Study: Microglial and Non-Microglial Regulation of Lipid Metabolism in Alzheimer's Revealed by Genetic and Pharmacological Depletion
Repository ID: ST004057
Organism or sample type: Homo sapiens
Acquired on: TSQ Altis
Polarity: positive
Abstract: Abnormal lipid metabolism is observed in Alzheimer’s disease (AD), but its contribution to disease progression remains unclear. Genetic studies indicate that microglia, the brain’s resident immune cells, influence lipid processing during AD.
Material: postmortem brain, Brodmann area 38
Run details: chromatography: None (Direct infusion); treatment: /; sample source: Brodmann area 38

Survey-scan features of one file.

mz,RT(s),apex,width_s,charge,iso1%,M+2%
993.5,395,4.5e5,14,-,-,-
718.0,396,7.0e5,12,-,-,-
877.7,396,6.9e5,34,-,-,-
636.1,396,6.2e5,5,-,-,-
750.7,396,5.4e5,4,-,-,-
707.7,396,5.0e5,8,-,-,-
659.8,397,1.2e6,11,1,65,-
658.4,397,9.9e5,5,-,-,-
674.6,397,7.5e5,12,-,-,-
747.1,397,7.2e5,37,-,-,-
650.8,397,6.3e5,10,-,-,-
960.3,397,4.5e5,66,-,-,-
697.7,398,7.7e5,7,-,-,-
653.8,398,6.5e5,18,-,-,-
687.4,398,6.5e5,18,-,-,-
691.9,398,6.4e5,10,-,-,-
699.9,398,5.5e5,8,-,-,-
727.4,398,5.5e5,18,-,-,-
771.5,398,6.9e5,41,-,-,-
640.1,398,6.5e5,12,-,-,-
619.6,398,4.6e5,16,-,-,-
670.1,399,1.2e6,7,-,-,-
606.3,399,7.1e5,30,-,-,-
602.9,399,6.2e5,5,-,-,-
651.9,400,1.3e6,10,-,-,-
700.5,400,8.5e5,16,-,-,-
802.3,400,7.8e5,10,-,-,-
625.9,400,7.1e5,33,-,-,-
661.8,400,5.8e5,39,-,-,-
833.5,400,5.6e5,9,-,-,-
634.7,400,5.2e5,13,-,-,-
698.6,400,5.0e5,7,-,-,-
835.5,400,4.8e5,12,-,-,-
709.3,401,9.6e5,16,-,-,-
719.1,401,7.1e5,32,-,-,-
676.0,401,7.1e5,14,-,-,-
736.2,401,7.1e5,8,-,-,-
755.2,401,6.0e5,17,-,-,-
630.9,401,5.9e5,13,-,-,-
640.9,402,5.8e5,27,-,-,-
749.4,402,5.5e5,11,-,-,-
676.9,402,5.4e5,30,-,-,-
894.8,402,4.9e5,15,-,-,-
758.3,402,9.4e5,9,-,-,-
645.2,402,8.0e5,20,-,-,-
792.2,402,8.0e5,6,-,-,-
776.9,402,7.0e5,19,-,-,-
760.2,402,6.9e5,6,-,-,-
673.0,402,5.6e5,38,-,-,-
607.1,402,5.1e5,22,-,-,-
750.1,402,5.1e5,42,-,-,-
620.6,403,1.3e6,5,-,-,-
689.2,403,1.0e6,17,-,-,-
621.5,403,9.6e5,12,-,-,-
684.2,403,9.6e5,10,-,-,-
763.3,403,7.2e5,11,-,-,-
761.4,403,5.7e5,11,-,-,-
762.1,403,5.4e5,14,-,-,-
853.9,403,4.5e5,7,-,-,-
616.5,404,6.6e5,29,-,-,-
704.6,404,6.4e5,9,-,-,-
703.4,404,5.3e5,11,-,-,-
713.6,405,1.2e6,30,-,-,-
813.1,405,6.9e5,18,-,-,-
834.6,405,5.9e5,13,-,-,-
699.5,405,5.4e5,6,-,-,-
723.8,406,8.6e5,14,-,-,-
742.9,406,8.0e5,14,-,-,-
606.6,406,7.2e5,18,-,-,-
629.7,406,7.4e5,11,-,-,-
661.6,406,6.1e5,13,-,-,-
805.1,406,4.5e5,6,-,-,-
659.5,407,6.8e5,11,-,-,-
756.8,407,5.4e5,7,-,-,-
809.3,407,4.8e5,10,-,-,-
710.7,408,9.2e5,11,-,-,-
656.0,408,7.9e5,4,-,-,-
700.8,409,6.7e5,13,-,-,-
782.2,410,1.1e6,9,-,-,-
645.6,410,1.0e6,8,-,-,-
668.9,410,6.6e5,6,-,-,-
840.8,410,5.9e5,14,-,-,-
651.7,410,9.3e5,7,-,-,-
636.0,410,5.9e5,13,-,-,-
806.7,410,5.0e5,13,-,-,-
720.0,410,4.7e5,9,-,-,-
748.4,411,7.6e5,16,-,-,-
674.8,411,6.9e5,8,-,-,-
653.8,411,5.9e5,7,-,-,-
687.8,411,4.5e5,32,-,-,-
611.2,412,4.9e5,16,-,-,-
752.3,413,8.2e5,8,-,-,-
704.3,413,7.5e5,25,-,-,-
835.2,413,5.6e5,9,-,-,-
830.1,413,4.5e5,20,-,-,-
723.4,414,1.0e6,33,-,-,-
699.5,414,7.2e5,8,-,-,-
650.4,415,6.1e5,10,-,-,-
642.6,416,6.9e5,14,-,-,-
777.9,416,4.5e5,14,-,-,-
